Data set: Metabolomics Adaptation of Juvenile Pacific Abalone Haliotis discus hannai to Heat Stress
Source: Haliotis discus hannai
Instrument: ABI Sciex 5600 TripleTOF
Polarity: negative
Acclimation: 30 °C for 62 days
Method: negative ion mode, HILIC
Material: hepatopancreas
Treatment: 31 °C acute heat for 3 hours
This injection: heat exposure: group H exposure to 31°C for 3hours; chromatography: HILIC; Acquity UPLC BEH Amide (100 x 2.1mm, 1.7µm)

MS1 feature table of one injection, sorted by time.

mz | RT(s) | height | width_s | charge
569.212 | 379 | 4.4e3 | 3 | -
598.414 | 379 | 3.7e3 | 4 | 1
230.079 | 379 | 3.4e3 | 6 | -
228.048 | 379 | 2.8e3 | 4 | -
325.094 | 379 | 2.8e3 | 19 | 1
183.979 | 379 | 2.3e3 | 4 | -
259.060 | 379 | 1.9e3 | 7 | -
645.227 | 379 | 1.8e3 | 3 | -
457.134 | 379 | 1.6e3 | 3 | -
236.089 | 379 | 1.5e3 | 6 | -
245.041 | 379 | 1.5e3 | 6 | -
311.184 | 379 | 1.5e3 | 12 | -
613.314 | 380 | 1.2e4 | 3 | 1
332.109 | 380 | 7.7e3 | 4 | -
273.039 | 380 | 6.8e3 | 4 | -
460.119 | 380 | 4.1e3 | 4 | -
319.045 | 380 | 3.4e3 | 4 | -
359.063 | 380 | 2.9e3 | 5 | -
291.134 | 380 | 2.5e3 | 3 | -
744.234 | 380 | 2.2e3 | 7 | 1
634.292 | 380 | 2.2e3 | 4 | 1
255.027 | 380 | 2.0e3 | 4 | -
643.362 | 380 | 1.7e3 | 3 | -
633.297 | 380 | 1.5e3 | 3 | -
261.086 | 381 | 1.4e4 | 3 | -
321.092 | 381 | 5.7e3 | 3 | -
624.179 | 381 | 5.6e3 | 4 | -
1057.525 | 381 | 3.1e3 | 4 | 1
506.224 | 381 | 2.3e3 | 4 | 1
693.322 | 381 | 2.0e3 | 3 | -
173.065 | 381 | 1.9e3 | 3 | -
465.193 | 381 | 7.6e3 | 4 | -
404.125 | 381 | 5.6e3 | 3 | -
764.362 | 381 | 3.1e3 | 4 | 1
831.375 | 382 | 1.7e3 | 5 | 1
337.057 | 383 | 4.4e3 | 2 | -
562.119 | 383 | 2.7e3 | 7 | -
474.170 | 383 | 2.3e3 | 8 | -
396.170 | 383 | 1.8e3 | 4 | 1
280.119 | 383 | 1.7e3 | 4 | -
